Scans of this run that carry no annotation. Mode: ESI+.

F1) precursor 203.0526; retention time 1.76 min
m/z 62.060  2339; 84.960  649; 157.101  677; 203.053  9999.

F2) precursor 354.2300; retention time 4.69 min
m/z 85.029  1611; 99.044  1890; 109.029  1336; 128.010  1522; 141.054  2447; 354.233  9999.

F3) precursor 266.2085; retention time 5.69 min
m/z 79.054  475; 81.034  1224; 95.086  611; 107.086  537; 109.028  654; 123.044  830; 161.059  832; 205.168  611; 266.209  9999.

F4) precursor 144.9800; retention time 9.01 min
m/z 62.929  1645; 103.956  1045; 121.966  9999; 144.982  572.

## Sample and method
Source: Homo sapiens
Instrument: Q Exactive
Preparation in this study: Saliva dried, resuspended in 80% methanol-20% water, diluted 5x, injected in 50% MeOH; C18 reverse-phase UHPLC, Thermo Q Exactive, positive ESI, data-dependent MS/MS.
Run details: extract: 80% methanol; material: saliva; time: 10:00 h
Title: SEED - Saliva Dataset
